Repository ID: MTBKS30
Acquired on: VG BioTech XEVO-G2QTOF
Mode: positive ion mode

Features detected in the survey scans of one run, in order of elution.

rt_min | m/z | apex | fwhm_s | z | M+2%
8.84 | 110.019 | 2.0e2 | 3 | - | -
8.84 | 111.521 | 4.7e2 | 3 | - | -
8.84 | 163.038 | 4.2e2 | 7 | - | -
8.84 | 281.244 | 1.7e2 | 3 | - | -
8.85 | 147.930 | 1.8e2 | 3 | - | -
8.85 | 90.506 | 4.4e2 | 2 | - | -
8.85 | 158.001 | 2.9e2 | 8 | - | -
8.86 | 157.996 | 1.8e2 | 4 | - | -
8.86 | 153.122 | 1.1e2 | 2 | - | -
8.87 | 279.231 | 3.4e2 | 2 | - | -
8.87 | 151.035 | 1.8e2 | 7 | - | -
8.87 | 353.208 | 1.4e2 | 1 | - | -
8.88 | 186.980 | 2.2e2 | 5 | - | -
8.88 | 335.262 | 1.8e2 | 3 | - | -
8.88 | 140.997 | 2.3e2 | 2 | - | -
8.88 | 147.934 | 1.5e2 | 2 | - | -
8.89 | 114.017 | 1.3e2 | 4 | - | -
8.89 | 335.195 | 1.9e2 | 4 | - | -
8.89 | 91.505 | 2.6e2 | 3 | - | -
8.89 | 355.110 | 1.6e2 | 3 | - | -
8.89 | 85.078 | 1.2e2 | 5 | - | -
8.90 | 111.522 | 2.6e2 | 4 | - | -
8.90 | 90.508 | 2.5e2 | 2 | - | -
8.90 | 188.958 | 1.7e2 | 4 | - | -
8.90 | 91.501 | 1.7e2 | 3 | - | -
8.90 | 99.512 | 1.2e2 | 1 | - | -
8.90 | 449.107 | 3.4e2 | 4 | - | -
8.90 | 213.181 | 1.9e2 | 3 | - | -
8.90 | 140.993 | 1.5e2 | 8 | - | -
8.90 | 265.156 | 1.2e2 | 3 | - | -
8.93 | 130.047 | 2.3e2 | 4 | - | -
8.93 | 147.930 | 1.8e2 | 3 | - | -
8.93 | 142.991 | 1.5e2 | 5 | - | -
8.93 | 335.257 | 1.4e2 | 4 | - | -
8.94 | 163.037 | 3.8e2 | 2 | - | -
8.94 | 297.242 | 2.6e2 | 3 | - | -
8.94 | 91.506 | 2.1e2 | 1 | - | -
8.94 | 281.247 | 2.0e2 | 3 | - | -
8.94 | 293.215 | 1.5e2 | 1 | - | -
8.94 | 277.216 | 5.8e2 | 6 | - | -
8.94 | 110.020 | 2.5e2 | 3 | - | -
8.95 | 184.981 | 3.3e2 | 5 | - | -
8.95 | 147.933 | 1.6e2 | 3 | - | -
8.95 | 223.994 | 1.2e2 | 3 | - | -
8.95 | 648.207 | 1.6e2 | 2 | - | -
8.95 | 158.961 | 2.6e2 | 4 | - | -
8.96 | 153.127 | 1.3e2 | 3 | - | -
8.96 | 252.145 | 1.3e2 | 3 | - | -
8.97 | 156.991 | 1.8e2 | 6 | - | -
8.97 | 648.226 | 1.5e2 | 1 | - | -
8.97 | 355.093 | 1.2e2 | 1 | - | -
8.97 | 281.243 | 1.9e2 | 1 | - | -
8.97 | 190.955 | 1.7e2 | 7 | - | -
8.98 | 148.059 | 2.5e2 | 3 | - | -
8.98 | 223.986 | 1.8e2 | 9 | - | -
8.98 | 149.931 | 1.5e2 | 1 | - | -
8.98 | 153.130 | 1.4e2 | 3 | - | -
8.98 | 188.956 | 1.4e2 | 3 | - | -
8.98 | 224.168 | 2.4e2 | 1 | - | -
8.98 | 241.214 | 1.4e2 | 2 | - | -
8.98 | 355.103 | 1.4e2 | 4 | - | -
8.98 | 171.151 | 1.2e2 | 3 | - | -
8.99 | 449.115 | 1.9e2 | 1 | - | -
8.99 | 255.229 | 1.4e2 | 2 | - | -
8.99 | 195.993 | 1.4e2 | 3 | - | -
8.99 | 381.075 | 1.6e2 | 1 | - | -
8.99 | 297.234 | 1.5e2 | 2 | - | -
8.99 | 251.144 | 2.7e2 | 2 | - | -
9.00 | 156.986 | 1.5e2 | 5 | - | -
9.00 | 655.242 | 3.7e2 | 2 | - | -
9.00 | 456.684 | 2.4e2 | 2 | - | -
9.00 | 151.035 | 1.6e2 | 3 | - | -
9.01 | 130.966 | 1.2e2 | 2 | - | -
9.01 | 132.533 | 1.2e2 | 1 | - | -
9.01 | 251.139 | 4.2e2 | 6 | - | -
9.01 | 111.521 | 3.7e2 | 7 | - | -
9.01 | 293.209 | 1.4e2 | 4 | - | -
9.01 | 177.056 | 1.2e2 | 2 | - | -
9.01 | 457.187 | 1.9e2 | 1 | - | -
9.01 | 251.197 | 1.3e2 | 2 | - | -
9.02 | 281.247 | 2.5e2 | 4 | - | -
9.02 | 91.502 | 2.5e2 | 2 | - | -
9.02 | 141.984 | 2.5e2 | 2 | - | -
9.02 | 213.183 | 1.9e2 | 1 | - | -
9.02 | 648.219 | 1.3e2 | 1 | - | -
9.02 | 169.976 | 1.2e2 | 2 | - | -
9.03 | 160.097 | 1.2e2 | 2 | - | -
9.03 | 157.999 | 2.0e2 | 3 | - | -
9.03 | 297.246 | 1.6e2 | 2 | - | -
9.04 | 251.135 | 3.8e2 | 2 | - | -
9.04 | 456.678 | 2.0e2 | 1 | - | -
9.04 | 381.084 | 1.8e2 | 1 | - | -
9.04 | 101.067 | 1.2e2 | 1 | - | -
9.04 | 279.233 | 2.5e2 | 3 | - | -
9.04 | 176.091 | 1.2e2 | 3 | - | -
9.05 | 224.160 | 3.8e2 | 2 | - | -
9.05 | 147.930 | 2.0e2 | 1 | - | -
9.05 | 139.987 | 4.9e2 | 12 | - | -
9.06 | 184.982 | 4.5e2 | 2 | - | -
9.06 | 223.985 | 2.1e2 | 3 | - | -
